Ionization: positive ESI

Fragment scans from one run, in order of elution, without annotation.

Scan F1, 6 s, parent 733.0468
Peak: 112.9907 / 6, Peak: 115.0365 / 25, Peak: 131.0024 / 37, Peak: 149.0114 / 15, Peak: 377.0204 / 27, Peak: 602.0294 / 11, Peak: 622.0311 / 100, Peak: 623.0314 / 11, Peak: 644.0092 / 93, Peak: 645.0125 / 17

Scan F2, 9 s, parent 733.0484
Peak: 115.0377 / 23, Peak: 131.0016 / 45, Peak: 149.0136 / 15, Peak: 377.0207 / 16, Peak: 622.0305 / 75, Peak: 623.0303 / 15, Peak: 644.0106 / 100, Peak: 645.0139 / 11

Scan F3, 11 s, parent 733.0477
Peak: 115.0375 / 17, Peak: 131.0022 / 56, Peak: 149.0139 / 8, Peak: 377.0207 / 17, Peak: 602.0178 / 17, Peak: 622.0284 / 98, Peak: 623.0355 / 13, Peak: 644.0108 / 100, Peak: 645.0118 / 11, Peak: 698.0042 / 7

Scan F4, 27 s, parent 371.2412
Peak: 118.0870 / 54, Peak: 119.0911 / 4, Peak: 194.1290 / 10, Peak: 195.1131 / 72, Peak: 196.1153 / 8, Peak: 237.1336 / 6, Peak: 254.1619 / 100, Peak: 255.1654 / 17

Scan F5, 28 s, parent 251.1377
Peak: 98.0604 / 9, Peak: 122.0972 / 3, Peak: 125.0714 / 17, Peak: 167.1183 / 27, Peak: 194.1284 / 5, Peak: 195.1136 / 100

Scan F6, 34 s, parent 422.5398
Peak: 131.0029 / 100, Peak: 140.0729 / 13, Peak: 149.0147 / 21, Peak: 295.1942 / 15, Peak: 313.2032 / 19

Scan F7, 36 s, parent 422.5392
Peak: 98.9772 / 14, Peak: 100.9926 / 14, Peak: 131.0031 / 100, Peak: 149.0113 / 23, Peak: 210.2262 / 14, Peak: 313.2086 / 19

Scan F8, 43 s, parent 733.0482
Peak: 115.0365 / 8, Peak: 131.0022 / 36, Peak: 149.0120 / 22, Peak: 377.0186 / 21, Peak: 602.0261 / 17, Peak: 622.0308 / 100, Peak: 623.0209 / 7, Peak: 641.0056 / 6, Peak: 644.0084 / 88, Peak: 645.0092 / 9

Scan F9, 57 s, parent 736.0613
Peak: 115.0373 / 14, Peak: 131.0025 / 33, Peak: 149.0144 / 9, Peak: 377.0168 / 27, Peak: 540.0067 / 8, Peak: 602.0222 / 11, Peak: 622.0296 / 88, Peak: 623.0310 / 14, Peak: 644.0101 / 100, Peak: 645.0167 / 18

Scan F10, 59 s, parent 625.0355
Peak: 477.9908 / 4, Peak: 540.0070 / 12, Peak: 558.0177 / 4, Peak: 622.0293 / 100, Peak: 623.0323 / 18

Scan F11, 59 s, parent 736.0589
Peak: 115.0384 / 13, Peak: 131.0022 / 30, Peak: 149.0129 / 6, Peak: 167.0252 / 4, Peak: 377.0176 / 17, Peak: 602.0294 / 7, Peak: 622.0316 / 66, Peak: 623.0334 / 11, Peak: 644.0092 / 100, Peak: 645.0088 / 13

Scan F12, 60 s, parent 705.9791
Peak: 82.9463 / 5, Peak: 582.0145 / 6, Peak: 602.0298 / 10, Peak: 622.0404 / 5, Peak: 644.0114 / 100, Peak: 645.0117 / 15, Peak: 685.9724 / 7, Peak: 705.9832 / 28

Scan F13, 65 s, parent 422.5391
Peak: 112.9921 / 23, Peak: 131.0026 / 100, Peak: 149.0154 / 23, Peak: 295.1946 / 19, Peak: 313.2055 / 23, Peak: 393.9640 / 16

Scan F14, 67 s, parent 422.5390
Peak: 112.9923 / 19, Peak: 131.0027 / 100, Peak: 149.0129 / 37, Peak: 151.0071 / 16, Peak: 357.2114 / 23

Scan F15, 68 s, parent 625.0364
Peak: 477.9899 / 4, Peak: 540.0067 / 11, Peak: 558.0164 / 3, Peak: 622.0286 / 100, Peak: 623.0317 / 17

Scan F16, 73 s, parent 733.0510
Peak: 131.0012 / 45, Peak: 149.0105 / 15, Peak: 223.0491 / 10, Peak: 377.0159 / 25, Peak: 397.0199 / 9, Peak: 602.0268 / 12, Peak: 622.0280 / 96, Peak: 623.0341 / 14, Peak: 640.9993 / 9, Peak: 644.0121 / 100

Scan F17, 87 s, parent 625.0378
Peak: 477.9892 / 4, Peak: 540.0065 / 11, Peak: 558.0161 / 3, Peak: 622.0289 / 100, Peak: 623.0315 / 17

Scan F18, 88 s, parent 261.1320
Peak: 112.9930 / 7, Peak: 131.0022 / 35, Peak: 140.9181 / 5, Peak: 149.0132 / 12, Peak: 259.1136 / 5, Peak: 261.1323 / 100

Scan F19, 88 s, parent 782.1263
Peak: 144.0813 / 100, Peak: 145.0828 / 8, Peak: 161.1103 / 10, Peak: 622.0283 / 26, Peak: 623.0240 / 4, Peak: 644.0072 / 3

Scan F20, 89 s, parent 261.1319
Peak: 112.9911 / 6, Peak: 131.0028 / 27, Peak: 149.0133 / 11, Peak: 259.1115 / 4, Peak: 261.1307 / 100

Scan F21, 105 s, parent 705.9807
Peak: 602.0270 / 18, Peak: 603.0326 / 5, Peak: 622.0312 / 13, Peak: 644.0076 / 100, Peak: 645.0135 / 15, Peak: 705.9796 / 30

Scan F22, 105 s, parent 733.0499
Peak: 112.9920 / 9, Peak: 115.0368 / 15, Peak: 131.0016 / 58, Peak: 149.0134 / 18, Peak: 377.0164 / 19, Peak: 602.0256 / 16, Peak: 622.0300 / 84, Peak: 644.0128 / 100, Peak: 645.0128 / 13, Peak: 677.9843 / 6

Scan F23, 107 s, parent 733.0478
Peak: 115.0369 / 9, Peak: 131.0024 / 49, Peak: 132.0080 / 5, Peak: 149.0146 / 21, Peak: 377.0254 / 18, Peak: 602.0394 / 9, Peak: 622.0275 / 76, Peak: 623.0322 / 21, Peak: 644.0090 / 100, Peak: 645.0044 / 11

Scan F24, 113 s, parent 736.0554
Peak: 115.0375 / 8, Peak: 131.0013 / 40, Peak: 149.0132 / 11, Peak: 377.0177 / 12, Peak: 386.0178 / 5, Peak: 602.0219 / 9, Peak: 622.0284 / 63, Peak: 623.0334 / 9, Peak: 644.0104 / 100, Peak: 645.0135 / 18

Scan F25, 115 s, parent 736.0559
Peak: 112.9908 / 7, Peak: 115.0376 / 12, Peak: 131.0025 / 70, Peak: 149.0119 / 19, Peak: 377.0187 / 23, Peak: 602.0225 / 7, Peak: 622.0256 / 100, Peak: 623.0216 / 8, Peak: 644.0073 / 100, Peak: 645.0166 / 16

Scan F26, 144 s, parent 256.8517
Peak: 81.0729 / 7, Peak: 84.0821 / 8, Peak: 99.0440 / 6, Peak: 102.0925 / 100, Peak: 123.1164 / 26, Peak: 131.0015 / 33, Peak: 137.0618 / 7, Peak: 145.0512 / 21, Peak: 202.1070 / 22, Peak: 211.1808 / 12

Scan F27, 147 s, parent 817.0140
Peak: 221.0193 / 13, Peak: 238.9861 / 12, Peak: 240.9834 / 5, Peak: 419.0039 / 100, Peak: 420.0087 / 15, Peak: 421.0015 / 82, Peak: 422.0057 / 12, Peak: 422.9980 / 20

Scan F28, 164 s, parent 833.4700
Peak: 133.0864 / 1, Peak: 833.4694 / 100

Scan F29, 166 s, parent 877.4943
Peak: 877.4934 / 100

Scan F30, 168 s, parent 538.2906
Peak: 89.0596 / 3, Peak: 102.0674 / 1, Peak: 124.0800 / 1, Peak: 133.0851 / 4, Peak: 144.0757 / 1, Peak: 177.1113 / 2, Peak: 535.2821 / 3, Peak: 535.7845 / 2, Peak: 536.2852 / 1, Peak: 538.2911 / 100

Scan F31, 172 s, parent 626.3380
Peak: 89.0592 / 5, Peak: 102.0668 / 1, Peak: 124.0792 / 2, Peak: 133.0844 / 8, Peak: 144.0750 / 1, Peak: 177.1099 / 4, Peak: 623.0214 / 2, Peak: 623.3297 / 3, Peak: 623.8319 / 1, Peak: 626.3386 / 100

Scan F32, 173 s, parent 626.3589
Peak: 87.0432 / 10, Peak: 89.0589 / 67, Peak: 102.0663 / 24, Peak: 124.0788 / 21, Peak: 133.0838 / 100, Peak: 155.0967 / 12, Peak: 177.1093 / 37, Peak: 623.0187 / 46, Peak: 623.3271 / 16, Peak: 624.0208 / 13

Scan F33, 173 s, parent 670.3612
Peak: 89.0587 / 4, Peak: 102.0662 / 1, Peak: 124.0788 / 1, Peak: 133.0838 / 8, Peak: 144.0745 / 1, Peak: 166.0870 / 1, Peak: 177.1092 / 3, Peak: 667.3527 / 3, Peak: 667.8548 / 2, Peak: 670.3612 / 100

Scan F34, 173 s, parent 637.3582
Peak: 87.0428 / 7, Peak: 89.0587 / 64, Peak: 133.0837 / 100, Peak: 134.0872 / 9, Peak: 144.0744 / 46, Peak: 166.0872 / 27, Peak: 177.1093 / 54, Peak: 188.0990 / 13, Peak: 221.1342 / 20, Peak: 634.3274 / 7

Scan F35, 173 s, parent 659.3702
Peak: 89.0589 / 62, Peak: 133.0838 / 100, Peak: 144.0744 / 47, Peak: 166.0872 / 30, Peak: 177.1091 / 57, Peak: 188.0999 / 13, Peak: 221.1341 / 17, Peak: 655.8417 / 7, Peak: 656.3386 / 9, Peak: 657.3519 / 10

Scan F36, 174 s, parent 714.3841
Peak: 89.0584 / 3, Peak: 124.0781 / 1, Peak: 133.0831 / 6, Peak: 144.0735 / 1, Peak: 166.0865 / 1, Peak: 177.1081 / 3, Peak: 711.3745 / 3, Peak: 711.8759 / 2, Peak: 712.3772 / 1, Peak: 714.3829 / 100

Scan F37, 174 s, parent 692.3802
Peak: 89.0582 / 7, Peak: 102.0660 / 3, Peak: 124.0783 / 3, Peak: 133.0832 / 13, Peak: 144.0738 / 1, Peak: 155.0958 / 2, Peak: 177.1081 / 6, Peak: 689.3602 / 3, Peak: 689.8641 / 2, Peak: 692.3702 / 100

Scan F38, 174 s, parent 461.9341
Peak: 73.0277 / 34, Peak: 80.0535 / 19, Peak: 87.0429 / 15, Peak: 89.0584 / 100, Peak: 90.0616 / 6, Peak: 102.0656 / 31, Peak: 124.0782 / 23, Peak: 133.0834 / 97, Peak: 144.0742 / 9, Peak: 177.1081 / 33

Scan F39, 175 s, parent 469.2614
Peak: 73.0278 / 17, Peak: 89.0584 / 100, Peak: 102.0654 / 24, Peak: 124.0783 / 28, Peak: 133.0832 / 99, Peak: 144.0739 / 22, Peak: 177.1079 / 48, Peak: 393.1999 / 14, Peak: 467.2373 / 32, Peak: 467.5716 / 26

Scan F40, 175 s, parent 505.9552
Peak: 73.0273 / 28, Peak: 80.0530 / 18, Peak: 87.0424 / 14, Peak: 89.0579 / 93, Peak: 102.0651 / 32, Peak: 124.0775 / 25, Peak: 133.0826 / 100, Peak: 144.0733 / 13, Peak: 146.0899 / 8, Peak: 177.1074 / 38

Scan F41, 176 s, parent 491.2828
Peak: 73.0272 / 28, Peak: 80.0528 / 18, Peak: 87.0425 / 16, Peak: 89.0578 / 94, Peak: 102.0653 / 32, Peak: 124.0774 / 22, Peak: 133.0824 / 100, Peak: 144.0729 / 10, Peak: 146.0899 / 7, Peak: 177.1074 / 36

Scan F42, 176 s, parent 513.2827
Peak: 73.0270 / 15, Peak: 89.0578 / 79, Peak: 102.0651 / 25, Peak: 124.0776 / 24, Peak: 133.0825 / 100, Peak: 144.0730 / 21, Peak: 146.0897 / 14, Peak: 177.1072 / 52, Peak: 511.2602 / 34, Peak: 511.5953 / 25

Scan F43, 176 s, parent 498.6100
Peak: 73.0272 / 16, Peak: 89.0578 / 89, Peak: 102.0649 / 31, Peak: 124.0776 / 28, Peak: 133.0824 / 100, Peak: 144.0728 / 25, Peak: 177.1074 / 52, Peak: 437.2238 / 14, Peak: 496.5858 / 25, Peak: 496.9191 / 19

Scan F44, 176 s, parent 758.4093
Peak: 89.0577 / 8, Peak: 102.0650 / 2, Peak: 124.0774 / 3, Peak: 133.0825 / 14, Peak: 144.0728 / 2, Peak: 155.0947 / 2, Peak: 177.1071 / 7, Peak: 755.3957 / 3, Peak: 755.8968 / 3, Peak: 758.4036 / 100

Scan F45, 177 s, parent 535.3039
Peak: 73.0268 / 24, Peak: 80.0524 / 18, Peak: 87.0419 / 16, Peak: 89.0574 / 90, Peak: 102.0645 / 33, Peak: 124.0769 / 26, Peak: 133.0816 / 100, Peak: 144.0725 / 12, Peak: 146.0889 / 10, Peak: 177.1062 / 38

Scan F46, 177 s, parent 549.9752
Peak: 73.0267 / 19, Peak: 80.0525 / 15, Peak: 87.0418 / 13, Peak: 89.0573 / 75, Peak: 102.0645 / 32, Peak: 124.0769 / 28, Peak: 133.0817 / 100, Peak: 144.0724 / 12, Peak: 146.0893 / 9, Peak: 177.1062 / 40

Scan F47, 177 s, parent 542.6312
Peak: 89.0574 / 83, Peak: 102.0647 / 25, Peak: 124.0768 / 25, Peak: 133.0817 / 100, Peak: 144.0723 / 26, Peak: 146.0891 / 13, Peak: 177.1063 / 56, Peak: 221.1315 / 14, Peak: 540.6072 / 24, Peak: 540.9413 / 19

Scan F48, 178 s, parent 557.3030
Peak: 89.0573 / 73, Peak: 102.0645 / 23, Peak: 124.0767 / 27, Peak: 133.0816 / 100, Peak: 144.0721 / 26, Peak: 146.0888 / 13, Peak: 166.0845 / 15, Peak: 177.1062 / 59, Peak: 555.2814 / 27, Peak: 555.6153 / 19

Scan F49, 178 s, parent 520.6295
Peak: 73.0266 / 25, Peak: 80.0525 / 17, Peak: 87.0421 / 13, Peak: 89.0573 / 88, Peak: 102.0643 / 44, Peak: 117.0866 / 9, Peak: 124.0768 / 28, Peak: 133.0818 / 100, Peak: 146.0889 / 10, Peak: 177.1066 / 38

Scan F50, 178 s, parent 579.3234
Peak: 73.0261 / 16, Peak: 80.0518 / 15, Peak: 87.0410 / 13, Peak: 89.0566 / 74, Peak: 102.0637 / 32, Peak: 124.0757 / 28, Peak: 133.0805 / 100, Peak: 144.0710 / 12, Peak: 146.0877 / 10, Peak: 177.1048 / 38

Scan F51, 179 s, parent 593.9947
Peak: 73.0260 / 12, Peak: 80.0517 / 14, Peak: 87.0410 / 12, Peak: 89.0565 / 67, Peak: 102.0637 / 29, Peak: 124.0757 / 29, Peak: 133.0805 / 100, Peak: 144.0710 / 13, Peak: 146.0878 / 12, Peak: 177.1047 / 43

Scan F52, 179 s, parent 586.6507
Peak: 89.0565 / 72, Peak: 102.0636 / 21, Peak: 124.0758 / 26, Peak: 133.0804 / 100, Peak: 144.0707 / 27, Peak: 166.0832 / 15, Peak: 177.1049 / 51, Peak: 221.1287 / 15, Peak: 584.6252 / 20, Peak: 584.9612 / 16

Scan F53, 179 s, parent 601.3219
Peak: 89.0566 / 67, Peak: 102.0638 / 20, Peak: 124.0756 / 23, Peak: 133.0805 / 100, Peak: 144.0710 / 28, Peak: 166.0831 / 18, Peak: 177.1048 / 54, Peak: 221.1292 / 14, Peak: 599.3019 / 23, Peak: 599.6350 / 19

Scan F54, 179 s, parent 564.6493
Peak: 73.0261 / 13, Peak: 80.0518 / 18, Peak: 87.0410 / 14, Peak: 89.0565 / 72, Peak: 102.0635 / 34, Peak: 117.0864 / 10, Peak: 124.0757 / 28, Peak: 133.0803 / 100, Peak: 146.0873 / 11, Peak: 177.1046 / 36

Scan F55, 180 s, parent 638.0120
Peak: 80.0509 / 12, Peak: 87.0399 / 11, Peak: 89.0555 / 62, Peak: 102.0626 / 27, Peak: 124.0742 / 28, Peak: 133.0790 / 100, Peak: 144.0694 / 15, Peak: 146.0860 / 12, Peak: 155.0911 / 13, Peak: 177.1028 / 44

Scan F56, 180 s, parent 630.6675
Peak: 89.0557 / 66, Peak: 102.0624 / 21, Peak: 124.0744 / 22, Peak: 133.0790 / 100, Peak: 144.0695 / 32, Peak: 146.0861 / 16, Peak: 166.0813 / 17, Peak: 177.1026 / 52, Peak: 628.6434 / 21, Peak: 628.9783 / 20

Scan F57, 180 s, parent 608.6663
Peak: 73.0250 / 13, Peak: 80.0508 / 15, Peak: 87.0400 / 13, Peak: 89.0555 / 67, Peak: 102.0626 / 33, Peak: 124.0743 / 31, Peak: 133.0791 / 100, Peak: 146.0864 / 12, Peak: 155.0909 / 10, Peak: 177.1028 / 38

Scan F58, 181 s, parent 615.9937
Peak: 89.0555 / 69, Peak: 102.0625 / 23, Peak: 124.0743 / 25, Peak: 133.0790 / 100, Peak: 144.0694 / 30, Peak: 146.0861 / 16, Peak: 166.0808 / 17, Peak: 177.1025 / 54, Peak: 221.1266 / 16, Peak: 614.3024 / 15

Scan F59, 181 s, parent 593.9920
Peak: 73.0246 / 13, Peak: 80.0516 / 16, Peak: 87.0403 / 12, Peak: 89.0554 / 87, Peak: 102.0624 / 36, Peak: 124.0747 / 31, Peak: 133.0789 / 100, Peak: 146.0865 / 13, Peak: 177.1030 / 37, Peak: 343.1461 / 28

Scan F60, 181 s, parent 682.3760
Peak: 80.0515 / 12, Peak: 87.0406 / 12, Peak: 89.0561 / 64, Peak: 102.0632 / 27, Peak: 124.0752 / 29, Peak: 133.0799 / 100, Peak: 144.0705 / 15, Peak: 146.0871 / 14, Peak: 155.0920 / 12, Peak: 177.1040 / 46

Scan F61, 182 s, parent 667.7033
Peak: 73.0258 / 12, Peak: 80.0516 / 11, Peak: 87.0408 / 12, Peak: 89.0561 / 61, Peak: 102.0633 / 31, Peak: 124.0751 / 30, Peak: 133.0799 / 100, Peak: 146.0872 / 13, Peak: 155.0917 / 12, Peak: 177.1039 / 42

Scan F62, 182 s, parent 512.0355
Peak: 73.0258 / 33, Peak: 80.0515 / 18, Peak: 87.0405 / 16, Peak: 89.0561 / 93, Peak: 102.0633 / 36, Peak: 124.0752 / 31, Peak: 133.0800 / 100, Peak: 144.0702 / 7, Peak: 146.0872 / 11, Peak: 177.1038 / 32

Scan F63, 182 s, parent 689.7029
Peak: 89.0561 / 59, Peak: 102.0632 / 19, Peak: 124.0752 / 24, Peak: 133.0798 / 100, Peak: 144.0704 / 31, Peak: 166.0823 / 21, Peak: 177.1039 / 57, Peak: 221.1282 / 17, Peak: 687.3462 / 21, Peak: 687.6807 / 20

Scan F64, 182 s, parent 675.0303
Peak: 89.0563 / 67, Peak: 102.0633 / 20, Peak: 124.0750 / 27, Peak: 133.0798 / 100, Peak: 144.0705 / 26, Peak: 166.0822 / 22, Peak: 177.1038 / 54, Peak: 221.1277 / 16, Peak: 672.6719 / 13, Peak: 673.0044 / 14

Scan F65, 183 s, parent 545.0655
Peak: 73.0273 / 30, Peak: 80.0532 / 19, Peak: 87.0425 / 17, Peak: 89.0581 / 89, Peak: 102.0654 / 41, Peak: 124.0779 / 33, Peak: 133.0828 / 100, Peak: 146.0901 / 13, Peak: 155.0952 / 8, Peak: 177.1077 / 36

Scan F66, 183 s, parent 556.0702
Peak: 73.0274 / 25, Peak: 80.0530 / 18, Peak: 87.0426 / 15, Peak: 89.0580 / 81, Peak: 102.0654 / 39, Peak: 124.0778 / 35, Peak: 133.0827 / 100, Peak: 146.0903 / 13, Peak: 155.0952 / 8, Peak: 177.1077 / 38

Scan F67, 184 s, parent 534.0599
Peak: 73.0274 / 32, Peak: 80.0529 / 20, Peak: 87.0425 / 19, Peak: 89.0580 / 87, Peak: 102.0653 / 42, Peak: 124.0777 / 35, Peak: 133.0827 / 100, Peak: 134.0863 / 7, Peak: 146.0905 / 14, Peak: 177.1074 / 34

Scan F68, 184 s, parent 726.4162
Peak: 80.0531 / 10, Peak: 87.0423 / 14, Peak: 89.0581 / 57, Peak: 102.0654 / 26, Peak: 124.0778 / 30, Peak: 133.0829 / 100, Peak: 146.0901 / 16, Peak: 155.0950 / 14, Peak: 177.1078 / 43, Peak: 221.1325 / 11

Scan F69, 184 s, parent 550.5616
Peak: 73.0274 / 27, Peak: 80.0530 / 20, Peak: 87.0425 / 15, Peak: 89.0579 / 91, Peak: 102.0654 / 36, Peak: 124.0777 / 35, Peak: 133.0827 / 100, Peak: 144.0735 / 17, Peak: 146.0902 / 16, Peak: 177.1076 / 39

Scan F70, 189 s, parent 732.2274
Peak: 73.0328 / 12, Peak: 80.0591 / 12, Peak: 87.0490 / 14, Peak: 89.0647 / 60, Peak: 102.0729 / 34, Peak: 124.0870 / 39, Peak: 133.0926 / 100, Peak: 146.1011 / 20, Peak: 155.1068 / 15, Peak: 177.1209 / 42

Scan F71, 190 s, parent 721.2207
Peak: 73.0327 / 13, Peak: 80.0591 / 13, Peak: 87.0490 / 14, Peak: 89.0647 / 61, Peak: 102.0730 / 36, Peak: 124.0869 / 39, Peak: 133.0926 / 100, Peak: 146.1010 / 20, Peak: 155.1068 / 14, Peak: 177.1208 / 39

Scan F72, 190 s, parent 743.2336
Peak: 73.0328 / 12, Peak: 80.0592 / 12, Peak: 87.0490 / 14, Peak: 89.0646 / 57, Peak: 102.0730 / 33, Peak: 124.0870 / 39, Peak: 133.0926 / 100, Peak: 146.1010 / 21, Peak: 155.1066 / 15, Peak: 177.1208 / 41

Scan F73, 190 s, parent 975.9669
Peak: 87.0489 / 14, Peak: 89.0645 / 49, Peak: 102.0729 / 19, Peak: 124.0869 / 28, Peak: 133.0926 / 100, Peak: 146.1008 / 20, Peak: 155.1065 / 17, Peak: 175.1049 / 10, Peak: 177.1207 / 53, Peak: 221.1490 / 14

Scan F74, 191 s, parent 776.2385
Peak: 73.0312 / 11, Peak: 80.0573 / 12, Peak: 87.0471 / 16, Peak: 89.0627 / 60, Peak: 102.0707 / 33, Peak: 124.0842 / 39, Peak: 133.0897 / 100, Peak: 146.0977 / 23, Peak: 155.1033 / 15, Peak: 177.1169 / 43

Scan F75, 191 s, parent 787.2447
Peak: 73.0312 / 9, Peak: 80.0574 / 11, Peak: 87.0469 / 15, Peak: 89.0627 / 56, Peak: 102.0707 / 32, Peak: 124.0842 / 40, Peak: 133.0896 / 100, Peak: 146.0978 / 22, Peak: 155.1033 / 16, Peak: 177.1169 / 46

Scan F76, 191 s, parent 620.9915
Peak: 73.0312 / 21, Peak: 80.0573 / 20, Peak: 87.0470 / 17, Peak: 89.0626 / 69, Peak: 102.0706 / 46, Peak: 124.0843 / 42, Peak: 133.0896 / 100, Peak: 146.0978 / 19, Peak: 155.1033 / 10, Peak: 177.1168 / 35

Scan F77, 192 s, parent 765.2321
Peak: 73.0311 / 11, Peak: 80.0574 / 13, Peak: 87.0469 / 14, Peak: 89.0627 / 58, Peak: 102.0707 / 37, Peak: 124.0841 / 40, Peak: 133.0897 / 100, Peak: 146.0979 / 21, Peak: 155.1031 / 16, Peak: 177.1169 / 41

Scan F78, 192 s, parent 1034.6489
Peak: 87.0468 / 14, Peak: 89.0626 / 49, Peak: 102.0706 / 17, Peak: 124.0843 / 26, Peak: 133.0897 / 100, Peak: 146.0978 / 19, Peak: 155.1032 / 14, Peak: 175.1009 / 11, Peak: 177.1168 / 55, Peak: 221.1438 / 14

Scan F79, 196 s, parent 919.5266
Peak: 87.0420 / 16, Peak: 89.0576 / 54, Peak: 102.0649 / 25, Peak: 124.0773 / 34, Peak: 133.0822 / 100, Peak: 146.0896 / 23, Peak: 155.0947 / 14, Peak: 168.1021 / 10, Peak: 177.1069 / 50, Peak: 221.1320 / 12

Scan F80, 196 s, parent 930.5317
Peak: 87.0421 / 14, Peak: 89.0577 / 48, Peak: 102.0651 / 23, Peak: 124.0772 / 31, Peak: 133.0822 / 100, Peak: 146.0896 / 22, Peak: 155.0945 / 15, Peak: 168.1021 / 10, Peak: 177.1071 / 50, Peak: 221.1319 / 13

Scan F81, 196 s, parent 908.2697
Peak: 87.0421 / 15, Peak: 89.0577 / 53, Peak: 102.0649 / 25, Peak: 124.0773 / 33, Peak: 133.0821 / 100, Peak: 146.0896 / 23, Peak: 155.0945 / 15, Peak: 168.1017 / 10, Peak: 177.1069 / 52, Peak: 221.1318 / 14

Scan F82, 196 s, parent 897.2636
Peak: 87.0421 / 15, Peak: 89.0577 / 50, Peak: 102.0651 / 27, Peak: 124.0775 / 33, Peak: 133.0820 / 100, Peak: 146.0896 / 22, Peak: 155.0947 / 15, Peak: 168.1022 / 10, Peak: 177.1070 / 45, Peak: 221.1319 / 12

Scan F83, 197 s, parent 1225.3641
Peak: 87.0422 / 14, Peak: 89.0577 / 45, Peak: 102.0651 / 10, Peak: 124.0774 / 17, Peak: 131.0667 / 11, Peak: 133.0823 / 100, Peak: 146.0895 / 15, Peak: 175.0913 / 13, Peak: 177.1069 / 54, Peak: 221.1316 / 16

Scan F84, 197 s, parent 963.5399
Peak: 87.0411 / 16, Peak: 89.0567 / 50, Peak: 102.0638 / 22, Peak: 124.0758 / 30, Peak: 133.0807 / 100, Peak: 146.0879 / 20, Peak: 155.0928 / 14, Peak: 168.1002 / 10, Peak: 177.1049 / 50, Peak: 221.1292 / 13

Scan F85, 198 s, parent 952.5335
Peak: 87.0412 / 14, Peak: 89.0566 / 47, Peak: 102.0638 / 23, Peak: 124.0757 / 32, Peak: 133.0807 / 100, Peak: 146.0880 / 23, Peak: 155.0925 / 15, Peak: 168.0999 / 10, Peak: 177.1050 / 52, Peak: 221.1291 / 15

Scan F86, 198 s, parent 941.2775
Peak: 87.0411 / 14, Peak: 89.0567 / 49, Peak: 102.0638 / 23, Peak: 124.0758 / 33, Peak: 133.0807 / 100, Peak: 146.0877 / 22, Peak: 155.0925 / 12, Peak: 168.1000 / 12, Peak: 177.1049 / 49, Peak: 221.1293 / 13

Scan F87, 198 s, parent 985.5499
Peak: 87.0412 / 13, Peak: 89.0567 / 53, Peak: 102.0638 / 20, Peak: 124.0758 / 28, Peak: 133.0806 / 100, Peak: 146.0880 / 22, Peak: 155.0927 / 14, Peak: 168.0998 / 10, Peak: 177.1048 / 54, Peak: 221.1295 / 15

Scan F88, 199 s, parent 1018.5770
Peak: 87.0420 / 16, Peak: 89.0575 / 53, Peak: 102.0648 / 18, Peak: 124.0770 / 27, Peak: 131.0663 / 10, Peak: 133.0820 / 100, Peak: 146.0894 / 20, Peak: 155.0943 / 11, Peak: 177.1066 / 52, Peak: 221.1315 / 15

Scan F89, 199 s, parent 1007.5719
Peak: 87.0420 / 14, Peak: 89.0576 / 52, Peak: 102.0649 / 19, Peak: 124.0772 / 28, Peak: 133.0820 / 100, Peak: 146.0894 / 17, Peak: 155.0945 / 10, Peak: 168.1021 / 11, Peak: 177.1067 / 52, Peak: 221.1313 / 14

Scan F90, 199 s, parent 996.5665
Peak: 87.0419 / 15, Peak: 89.0575 / 52, Peak: 102.0646 / 20, Peak: 124.0769 / 28, Peak: 133.0820 / 100, Peak: 146.0894 / 22, Peak: 155.0941 / 13, Peak: 168.1018 / 11, Peak: 177.1066 / 52, Peak: 221.1315 / 16

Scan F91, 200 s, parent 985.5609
Peak: 87.0419 / 15, Peak: 89.0576 / 51, Peak: 102.0650 / 20, Peak: 124.0770 / 31, Peak: 133.0820 / 100, Peak: 146.0893 / 21, Peak: 155.0948 / 11, Peak: 175.0908 / 11, Peak: 177.1067 / 48, Peak: 221.1314 / 14

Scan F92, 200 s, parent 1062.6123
Peak: 87.0432 / 15, Peak: 89.0588 / 47, Peak: 102.0664 / 17, Peak: 124.0788 / 23, Peak: 133.0840 / 100, Peak: 144.0745 / 11, Peak: 146.0913 / 17, Peak: 166.0871 / 12, Peak: 177.1094 / 54, Peak: 221.1339 / 14

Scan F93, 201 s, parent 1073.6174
Peak: 87.0432 / 11, Peak: 89.0589 / 45, Peak: 102.0664 / 15, Peak: 124.0785 / 21, Peak: 133.0840 / 100, Peak: 144.0745 / 13, Peak: 146.0913 / 16, Peak: 166.0872 / 15, Peak: 177.1091 / 56, Peak: 221.1342 / 18

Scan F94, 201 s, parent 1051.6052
Peak: 87.0432 / 13, Peak: 89.0587 / 45, Peak: 102.0661 / 16, Peak: 124.0784 / 20, Peak: 133.0839 / 100, Peak: 144.0743 / 15, Peak: 146.0917 / 15, Peak: 166.0879 / 15, Peak: 177.1091 / 56, Peak: 221.1342 / 14

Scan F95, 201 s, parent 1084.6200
Peak: 87.0433 / 14, Peak: 89.0589 / 48, Peak: 124.0790 / 18, Peak: 133.0838 / 100, Peak: 144.0744 / 16, Peak: 146.0914 / 16, Peak: 166.0867 / 18, Peak: 177.1091 / 53, Peak: 188.1006 / 14, Peak: 221.1348 / 14

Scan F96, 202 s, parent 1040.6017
Peak: 89.0587 / 47, Peak: 102.0669 / 14, Peak: 117.0892 / 14, Peak: 124.0790 / 21, Peak: 133.0840 / 100, Peak: 144.0749 / 18, Peak: 146.0916 / 18, Peak: 166.0865 / 18, Peak: 177.1090 / 63, Peak: 221.1348 / 17

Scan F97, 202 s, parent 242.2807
Peak: 100.1113 / 19, Peak: 128.1421 / 4, Peak: 130.1573 / 9, Peak: 142.1574 / 100, Peak: 143.1610 / 8, Peak: 184.2038 / 21, Peak: 186.2193 / 41, Peak: 187.2229 / 4, Peak: 242.2808 / 93

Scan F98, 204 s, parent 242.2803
Peak: 100.1112 / 28, Peak: 128.1413 / 3, Peak: 130.1572 / 10, Peak: 142.1571 / 100, Peak: 143.1598 / 6, Peak: 184.2034 / 16, Peak: 185.2067 / 3, Peak: 186.2190 / 36, Peak: 187.2223 / 3, Peak: 242.2805 / 77

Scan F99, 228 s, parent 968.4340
Peak: 147.0436 / 5, Peak: 151.0387 / 5, Peak: 396.1807 / 17, Peak: 397.1807 / 7, Peak: 465.2409 / 7, Peak: 820.3750 / 7, Peak: 822.3965 / 100, Peak: 823.4000 / 52, Peak: 824.4009 / 18, Peak: 968.4312 / 16

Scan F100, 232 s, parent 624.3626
Peak: 477.9897 / 4, Peak: 540.0062 / 12, Peak: 558.0170 / 4, Peak: 622.0289 / 100

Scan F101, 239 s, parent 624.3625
Peak: 477.9896 / 4, Peak: 540.0061 / 12, Peak: 558.0165 / 3, Peak: 622.0285 / 100

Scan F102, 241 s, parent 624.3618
Peak: 477.9892 / 5, Peak: 540.0062 / 12, Peak: 558.0164 / 4, Peak: 622.0286 / 100

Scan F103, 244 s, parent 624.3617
Peak: 477.9903 / 4, Peak: 540.0060 / 11, Peak: 558.0168 / 4, Peak: 622.0286 / 100

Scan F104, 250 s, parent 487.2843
Peak: 89.0584 / 5, Peak: 103.0404 / 3, Peak: 162.1130 / 100, Peak: 163.1160 / 11, Peak: 326.1804 / 6, Peak: 428.2116 / 12, Peak: 469.3325 / 3, Peak: 485.3193 / 3

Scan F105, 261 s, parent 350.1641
Peak: 133.0658 / 30, Peak: 137.0604 / 100, Peak: 147.9842 / 14, Peak: 159.0417 / 12, Peak: 160.9919 / 40, Peak: 175.1129 / 48, Peak: 179.0026 / 25, Peak: 197.0121 / 12, Peak: 298.0513 / 17, Peak: 316.0636 / 17

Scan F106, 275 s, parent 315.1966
Peak: 147.0843 / 7, Peak: 157.0648 / 7, Peak: 171.0798 / 7, Peak: 171.1186 / 9, Peak: 187.1115 / 100, Peak: 188.1178 / 10, Peak: 199.1096 / 11, Peak: 209.1361 / 7, Peak: 213.1331 / 7, Peak: 315.1951 / 16

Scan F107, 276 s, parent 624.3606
Peak: 477.9893 / 4, Peak: 540.0065 / 11, Peak: 558.0173 / 4, Peak: 622.0285 / 100

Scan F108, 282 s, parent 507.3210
Peak: 382.2357 / 4, Peak: 383.2466 / 100, Peak: 384.2504 / 31, Peak: 385.2535 / 6, Peak: 507.3211 / 20

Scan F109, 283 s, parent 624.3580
Peak: 477.9904 / 4, Peak: 540.0065 / 12, Peak: 558.0173 / 3, Peak: 622.0286 / 100

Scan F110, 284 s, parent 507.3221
Peak: 382.2402 / 4, Peak: 383.2464 / 100, Peak: 384.2505 / 27, Peak: 385.2543 / 4, Peak: 507.3219 / 13

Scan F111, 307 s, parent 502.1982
Peak: 142.9389 / 6, Peak: 151.0399 / 8, Peak: 156.0104 / 7, Peak: 189.0916 / 6, Peak: 217.0860 / 6, Peak: 218.0939 / 6, Peak: 219.1751 / 29, Peak: 340.1283 / 11, Peak: 364.1320 / 5, Peak: 502.1991 / 100

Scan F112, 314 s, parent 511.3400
Peak: 86.0980 / 4, Peak: 89.0603 / 3, Peak: 104.1080 / 24, Peak: 124.9995 / 8, Peak: 184.0739 / 100, Peak: 185.0788 / 4, Peak: 327.2936 / 3, Peak: 471.3440 / 8, Peak: 508.3776 / 6, Peak: 509.3778 / 5

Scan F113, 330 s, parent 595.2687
Peak: 89.0603 / 4, Peak: 133.0870 / 7, Peak: 142.9393 / 100, Peak: 144.9359 / 5, Peak: 160.9486 / 3, Peak: 475.3202 / 4, Peak: 551.3044 / 9, Peak: 595.2672 / 15

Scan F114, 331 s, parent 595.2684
Peak: 89.0606 / 5, Peak: 133.0866 / 9, Peak: 142.9391 / 100, Peak: 144.0772 / 4, Peak: 144.9351 / 7, Peak: 177.1136 / 3, Peak: 475.3187 / 5, Peak: 551.3072 / 8, Peak: 552.3152 / 3, Peak: 595.2655 / 17

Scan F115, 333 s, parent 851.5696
Peak: 453.3380 / 3, Peak: 471.3462 / 3, Peak: 551.3040 / 100, Peak: 552.3071 / 34, Peak: 553.3057 / 12

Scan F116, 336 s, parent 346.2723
Peak: 106.0531 / 5, Peak: 115.9652 / 8, Peak: 123.0796 / 8, Peak: 131.0032 / 5, Peak: 179.1447 / 15, Peak: 293.2122 / 4, Peak: 346.2707 / 100

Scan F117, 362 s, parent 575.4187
Peak: 89.0612 / 9, Peak: 124.0806 / 10, Peak: 133.0862 / 13, Peak: 144.0790 / 9, Peak: 159.1180 / 6, Peak: 177.1127 / 9, Peak: 395.3720 / 10, Peak: 413.3756 / 13, Peak: 414.3773 / 7, Peak: 575.4122 / 100

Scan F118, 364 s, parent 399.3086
Peak: 74.9379 / 3, Peak: 98.9630 / 2, Peak: 115.9625 / 14, Peak: 116.9710 / 3, Peak: 117.9602 / 12, Peak: 133.9739 / 4, Peak: 229.9194 / 3, Peak: 290.9283 / 3, Peak: 311.2950 / 3, Peak: 399.3084 / 100
